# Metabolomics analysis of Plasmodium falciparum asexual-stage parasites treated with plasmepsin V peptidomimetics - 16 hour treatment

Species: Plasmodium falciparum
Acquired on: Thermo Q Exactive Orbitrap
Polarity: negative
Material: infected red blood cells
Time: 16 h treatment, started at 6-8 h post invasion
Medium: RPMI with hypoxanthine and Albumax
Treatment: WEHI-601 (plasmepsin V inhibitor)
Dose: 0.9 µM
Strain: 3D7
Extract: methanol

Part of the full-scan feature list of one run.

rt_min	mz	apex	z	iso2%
8.68	1001.334	8.9e4	-	-
8.68	294.938	8.7e4	-	-
8.68	105.936	8.2e4	-	-
8.70	844.727	2.8e5	-	-
8.70	738.113	1.1e5	-	-
8.70	864.733	1.0e5	-	-
8.70	845.228	7.7e4	-	-
8.70	979.343	7.3e4	-	-
8.71	760.755	1.7e5	-	-
8.71	855.728	9.6e4	-	-
8.71	878.210	8.8e4	-	-
8.71	557.842	8.2e4	-	-
8.71	91.639	7.9e4	-	-
8.71	171.139	7.4e4	-	-
8.71	548.825	7.2e4	-	-
8.73	696.777	2.0e5	-	-
8.73	228.908	1.3e5	-	-
8.73	739.261	8.7e4	-	-
8.73	599.832	6.9e4	-	-
8.76	141.982	8.7e4	-	-
8.76	633.297	6.7e4	2	-
8.78	769.773	8.8e4	-	-
8.78	122.975	6.5e4	-	-
8.78	163.963	6.2e4	-	-
8.79	802.742	2.6e5	-	-
8.79	754.084	1.7e5	-	-
8.79	228.976	9.2e4	-	-
8.79	1037.657	7.0e4	-	-
8.79	931.190	6.5e4	-	-
8.79	825.061	6.0e4	-	-
8.81	944.023	1.2e5	-	-
8.81	758.775	9.0e4	-	-
8.83	526.839	2.0e5	-	-
8.83	939.709	7.1e4	-	-
8.83	972.684	6.3e4	-	-
8.84	339.200	7.9e4	-	-
8.84	377.983	7.7e4	-	-
8.84	966.012	5.9e4	-	-
8.84	719.097	5.6e4	-	-
8.86	852.721	5.6e4	-	-
8.86	710.118	5.5e4	-	-
8.87	188.968	1.2e5	-	-
8.87	130.051	1.0e5	-	-
8.87	100.998	9.3e4	-	-
8.87	228.969	8.6e4	-	-
8.87	100.972	7.9e4	-	-
8.87	878.210	7.7e4	-	-
8.89	652.816	8.4e4	-	-
8.89	633.300	8.2e4	-	-
8.89	817.399	7.9e4	-	-
8.89	702.792	6.7e4	-	-
8.91	526.830	1.8e5	-	-
8.91	707.772	9.4e4	-	-
8.91	822.754	9.2e4	-	-
8.91	100.975	6.6e4	-	-
8.91	655.291	6.1e4	-	-
8.91	772.748	5.9e4	-	-
8.92	951.193	5.5e4	-	-
8.94	683.441	2.3e5	-	-
8.94	156.943	8.0e4	-	-
8.94	272.018	6.4e4	-	-
8.95	122.977	9.4e4	-	-
8.95	730.783	6.9e4	-	-
8.95	724.774	6.3e4	-	-
8.95	580.814	6.2e4	-	-
8.95	906.738	6.1e4	-	-
8.97	381.107	1.1e5	-	-
8.97	979.344	7.9e4	-	-
8.97	845.229	6.4e4	-	-
8.97	684.110	6.2e4	-	-
8.98	919.700	6.8e4	-	-
9.00	716.789	8.5e4	-	-
9.00	171.033	7.9e4	-	-
9.00	222.915	6.6e4	-	-
9.02	1003.672	9.6e4	-	-
9.02	758.777	9.3e4	-	-
9.03	873.381	1.2e5	-	-
9.03	227.202	8.2e4	-	-
9.03	110.976	7.5e4	-	-
9.03	689.454	6.4e4	-	-
9.03	294.869	6.3e4	-	-
9.05	171.139	6.1e4	-	-
9.05	164.964	6.1e4	-	-
9.06	780.759	1.2e5	-	-
9.06	1001.333	8.2e4	-	-
9.08	580.315	7.3e4	-	-
9.10	343.073	1.4e5	-	-
9.10	134.047	1.2e5	-	-
9.10	362.107	8.2e4	-	-
9.10	164.002	6.2e4	-	-
9.11	746.756	6.7e4	-	-
9.11	485.854	6.5e4	-	-
9.13	101.989	1.3e5	-	-
9.13	167.058	8.2e4	-	-
9.13	811.762	7.4e4	-	-
9.13	817.399	6.7e4	-	-
9.14	944.025	8.4e4	-	-
9.14	122.000	6.3e4	-	-
9.16	122.958	9.6e4	-	-
9.16	100.979	9.4e4	-	-
9.16	705.798	7.8e4	-	-
9.16	992.690	7.8e4	-	-
9.17	686.281	9.2e4	-	-
9.17	966.013	8.9e4	-	-
9.17	188.962	6.6e4	-	-
9.19	789.405	2.2e5	-	-
9.19	181.051	1.0e5	-	-
9.19	984.175	6.3e4	-	-
9.21	526.837	1.6e5	-	-
9.21	122.977	1.1e5	-	-
9.21	560.317	1.0e5	-	-
9.21	100.993	8.0e4	-	-
9.21	599.833	6.7e4	-	-
9.21	325.904	6.6e4	-	-
9.22	371.219	7.2e4	-	-
9.22	710.117	6.1e4	-	-
9.22	122.975	5.6e4	-	-
9.22	143.035	5.5e4	-	-
9.24	312.011	1.2e5	-	-
9.24	747.789	1.0e5	-	-
9.24	833.745	8.4e4	-	-
9.24	661.452	5.6e4	-	-
9.25	754.084	1.9e5	-	-
9.25	931.192	6.2e4	-	-
9.25	188.968	6.1e4	-	-
9.25	754.420	5.9e4	-	-
9.27	301.141	1.6e5	-	-
9.27	170.997	1.1e5	-	-
9.27	122.958	9.9e4	-	-
9.27	100.979	8.0e4	-	-
9.27	727.780	7.1e4	-	-
9.29	813.737	9.1e4	-	-
9.30	886.727	7.3e4	-	-
9.30	845.730	5.8e4	-	-
9.32	290.029	1.1e5	-	-
9.32	188.907	7.3e4	-	-
9.32	686.781	5.7e4	-	-
9.32	228.889	5.6e4	-	-
9.33	864.730	7.9e4	-	-
9.33	825.229	6.4e4	-	-
9.35	732.094	1.6e5	-	-
9.35	289.141	1.4e5	-	-
9.35	643.797	1.0e5	-	-
9.35	833.743	8.8e4	-	-
9.35	758.770	6.3e4	-	-
9.35	580.815	5.7e4	-	-
9.37	267.066	9.6e4	-	-
9.38	736.798	9.8e4	-	-
9.38	1003.670	9.6e4	-	-
9.38	855.728	8.3e4	-	-
9.38	91.639	6.7e4	-	-
9.38	783.463	5.5e4	-	-
9.38	732.429	5.5e4	-	-
9.40	767.416	1.1e5	-	-
9.40	641.826	5.8e4	-	-
9.41	845.227	5.7e4	-	-
9.43	663.807	1.1e5	-	-
9.44	100.979	8.6e4	-	-
9.44	1089.636	6.8e4	-	-
9.44	160.062	6.6e4	-	-
9.46	188.973	6.7e4	-	-
9.46	188.912	5.8e4	-	-
9.46	1001.334	5.6e4	-	-
9.48	122.984	6.3e4	-	-
9.48	702.792	6.2e4	-	-
9.48	228.975	5.6e4	-	-
9.49	1056.652	8.8e4	-	-
9.49	341.183	6.5e4	-	-
9.51	206.047	1.7e5	-	-
9.51	800.773	1.0e5	-	-
9.51	168.962	6.8e4	-	-
9.52	613.299	9.7e4	-	-
9.54	125.900	1.1e5	-	-
9.54	504.859	7.1e4	-	-
9.55	720.846	5.5e4	-	-
9.55	188.916	5.4e4	-	-
9.57	122.977	9.5e4	-	-
9.57	100.993	6.8e4	-	-
9.60	455.931	1.9e5	-	-
9.60	1116.638	5.7e4	-	-
9.62	488.917	2.4e5	-	-
9.62	700.848	9.2e4	-	-
9.62	477.926	5.7e4	-	-
9.62	489.419	5.7e4	-	-
9.62	188.968	5.5e4	-	-
9.63	753.830	8.8e4	-	-
9.63	773.829	6.1e4	-	-
9.63	378.139	5.8e4	-	-
9.65	150.056	9.9e4	-	-
9.65	682.932	9.2e4	-	-
9.65	199.170	7.8e4	-	-
9.65	122.958	6.4e4	-	-
9.65	112.986	5.7e4	-	-
9.67	248.054	2.4e5	1	-
9.67	188.922	9.2e4	-	-
9.67	587.930	9.1e4	-	-
9.67	758.755	6.1e4	-	-
9.68	377.136	2.3e5	-	-
9.68	435.935	1.2e5	-	-
9.68	415.993	1.0e5	-	-
9.68	217.083	7.8e4	-	-
9.68	766.917	6.1e4	2	-
9.70	204.064	3.0e5	-	-
9.70	652.788	1.3e5	-	-
9.70	535.288	6.4e4	-	-
9.70	100.997	5.7e4	-	-
9.71	521.957	7.7e4	-	-
9.71	237.042	5.8e4	-	-
9.71	627.922	5.5e4	-	-
9.73	481.965	9.0e4	-	-
9.73	376.001	6.8e4	-	-
9.73	437.165	6.2e4	-	-
9.73	702.798	5.5e4	-	-
9.74	310.028	9.3e4	-	-
9.74	147.045	8.5e4	-	-
9.74	332.424	7.5e4	-	-
9.76	156.943	8.8e4	-	-
9.76	288.046	5.8e4	-	-
9.79	437.887	2.8e5	-	-
9.79	686.837	1.0e5	-	-
9.79	457.884	7.5e4	-	-
9.79	426.896	7.2e4	-	-
9.79	472.005	7.0e4	-	-
9.79	596.834	6.7e4	-	-
9.81	278.941	3.4e5	-	-
9.81	490.869	1.2e5	-	-
9.81	299.438	9.3e4	-	-
9.81	390.134	6.3e4	-	-
9.82	580.871	2.1e5	-	-
9.82	135.013	1.5e5	-	-
9.82	525.936	1.3e5	-	-
9.82	514.897	1.0e5	-	-
9.82	430.942	1.0e5	-	-
9.82	588.371	7.2e4	-	-
9.82	649.817	6.8e4	-	-
9.82	100.974	6.1e4	-	-
9.84	342.963	2.7e5	-	-
9.84	303.973	1.4e5	-	-
9.84	498.982	7.8e4	-	-
9.84	385.406	7.4e4	-	-
9.84	373.914	6.7e4	-	-
9.84	420.999	6.3e4	-	-
9.84	420.473	6.2e4	-	-
9.85	421.924	2.1e5	2	-
9.85	346.960	2.0e5	-	-
9.85	452.924	1.2e5	-	-
9.85	92.025	9.7e4	-	-
9.85	558.889	7.9e4	-	-
9.85	527.888	7.8e4	-	-
9.85	494.010	7.5e4	-	-
9.85	409.937	7.0e4	-	-
9.87	280.988	3.0e5	-	-
9.87	587.367	2.0e5	-	-
9.87	482.972	1.6e5	-	-
9.87	404.009	1.3e5	-	-
9.87	458.943	1.1e5	-	-
9.87	553.133	1.1e5	-	-
9.87	271.070	6.2e4	-	-
9.88	377.008	3.5e5	-	-
9.88	335.956	3.4e5	2	-
9.88	134.023	2.7e5	-	-
9.88	441.920	2.0e5	-	-
9.88	158.010	1.5e5	-	-
9.88	405.961	1.5e5	-	-
9.88	425.957	1.3e5	-	-
9.88	386.952	9.1e4	-	-
9.88	494.903	8.3e4	-	-
9.88	478.940	7.8e4	-	-
9.88	319.994	7.7e4	-	-
9.88	556.245	6.8e4	-	-
9.88	267.066	6.5e4	-	-
9.88	277.144	6.4e4	-	-
9.90	388.938	2.7e5	-	-
9.90	545.040	1.9e5	-	-
9.90	352.979	1.8e5	-	-
9.90	175.024	1.8e5	-	-
9.90	372.975	1.5e5	-	-
9.90	456.991	1.4e5	-	-
9.90	282.974	1.3e5	-	-
9.90	562.956	1.0e5	-	-
9.90	548.944	1.0e5	-	-
9.90	440.079	8.1e4	-	-
9.90	223.964	7.9e4	-	-
9.90	604.945	6.4e4	-	-
9.91	373.130	2.5e5	-	-
9.91	219.078	1.8e5	-	-
9.91	135.014	1.4e5	-	-
9.91	135.051	1.2e5	-	-
9.91	575.115	9.5e4	-	-
9.91	279.442	6.7e4	-	-
9.91	813.538	5.7e4	-	-
9.93	419.972	2.4e5	-	-
9.93	237.111	2.1e5	-	-
9.93	523.058	2.0e5	-	-
9.93	479.068	2.0e5	-	-
9.93	509.973	1.4e5	-	-
9.93	254.067	1.1e5	-	-
9.93	424.005	1.1e5	-	-
9.93	651.005	9.0e4	-	-
9.95	629.024	1.4e5	-	-
9.95	220.017	7.1e4	-	-
9.98	492.950	1.5e5	-	-
9.98	439.969	1.1e5	-	-
9.98	461.963	1.1e5	-	-
9.98	607.041	1.0e5	-	-
9.98	585.032	6.7e4	-	-
9.99	472.954	2.0e5	-	-
9.99	366.990	1.1e5	-	-
9.99	550.012	1.1e5	-	-
9.99	386.987	9.3e4	-	-
9.99	602.994	8.7e4	-	-
10.01	616.986	8.2e4	-	-
10.04	237.131	2.8e5	-	-
10.04	682.933	1.5e5	-	-
10.04	590.816	8.8e4	-	-
10.04	119.050	8.2e4	-	-
10.04	222.915	7.4e4	-	-
10.05	488.309	1.0e5	-	-
10.05	577.969	9.4e4	-	-
10.05	407.028	8.4e4	-	-
10.07	488.917	2.3e5	-	-
10.07	638.968	1.5e5	-	-
10.07	168.050	7.5e4	-	-
10.08	660.949	3.2e5	1	-
10.08	546.824	2.1e5	-	-
10.08	696.017	1.2e5	-	-
10.08	908.710	1.2e5	-	-
10.08	472.005	9.9e4	-	-
10.08	93.973	9.4e4	-	-
10.08	618.959	8.2e4	-	-
10.08	899.047	7.4e4	-	-
10.10	510.992	3.0e5	-	-
10.10	247.093	1.9e5	-	-
10.10	435.935	1.7e5	-	-
10.10	766.917	1.6e5	-	-
10.10	569.265	8.7e4	-	-
10.12	455.931	2.4e5	-	-
10.13	652.791	1.2e5	-	-
10.13	555.988	9.2e4	-	-
10.15	237.038	1.6e5	-	-
10.15	565.976	1.3e5	-	-
10.15	788.897	1.1e5	-	-
10.15	793.082	1.0e5	-	-
10.15	312.011	7.8e4	-	-
10.15	632.044	7.6e4	-	-
10.16	255.982	1.9e5	-	-
10.16	123.902	1.7e5	-	-
10.16	295.974	8.6e4	-	-
10.18	487.306	3.1e5	-	-
10.18	278.087	8.4e4	-	-
10.19	212.018	1.3e5	-	-
10.19	512.993	1.0e5	-	-
10.21	130.040	8.1e4	-	-
10.21	105.936	5.5e4	-	-
10.22	815.066	1.9e5	-	-
10.22	367.035	1.6e5	-	-
10.24	406.033	1.8e5	-	-
10.24	921.031	1.2e5	-	-
10.24	410.098	1.1e5	-	-
10.24	438.236	1.1e5	-	-
10.24	837.051	1.0e5	-	-
10.24	361.946	8.9e4	-	-
10.24	523.984	8.5e4	-	-
10.24	214.069	5.6e4	-	-
10.24	432.079	5.5e4	-	-
10.25	190.010	2.8e5	-	-
10.25	388.116	2.1e5	-	-
10.25	170.080	1.7e5	-	-
10.25	773.076	1.1e5	-	-
10.27	125.900	1.2e5	-	-
10.27	204.088	1.2e5	-	-
10.27	643.034	1.0e5	-	-
10.28	264.109	1.4e5	-	-
10.28	202.109	1.4e5	-	-
10.30	709.102	2.8e5	-	-
10.30	348.092	2.4e5	-	-
10.30	144.981	5.9e4	-	-
10.32	160.098	1.6e5	-	-
10.32	713.477	1.2e5	-	-
10.33	164.035	2.8e5	-	-
10.33	731.085	2.2e5	-	-
10.33	250.036	2.1e5	-	-
10.33	101.735	1.0e5	-	-
10.33	158.119	7.8e4	-	-
10.33	278.087	7.2e4	-	-
10.35	440.208	2.0e5	-	-
10.38	647.101	2.5e5	-	-
10.38	345.052	2.3e5	-	-
10.42	237.151	3.5e5	-	-
10.42	885.199	2.5e5	-	-
10.42	841.238	2.5e5	-	-
10.42	304.066	2.4e5	-	-
10.44	863.221	3.2e5	-	-
10.47	106.981	1.9e5	-	-
10.48	235.075	3.1e5	-	-
10.48	262.072	2.0e5	-	-
10.51	321.074	3.5e5	-	-
10.51	93.970	1.8e5	-	-
10.56	1233.450	1.7e5	-	-
10.56	151.015	1.5e5	-	-
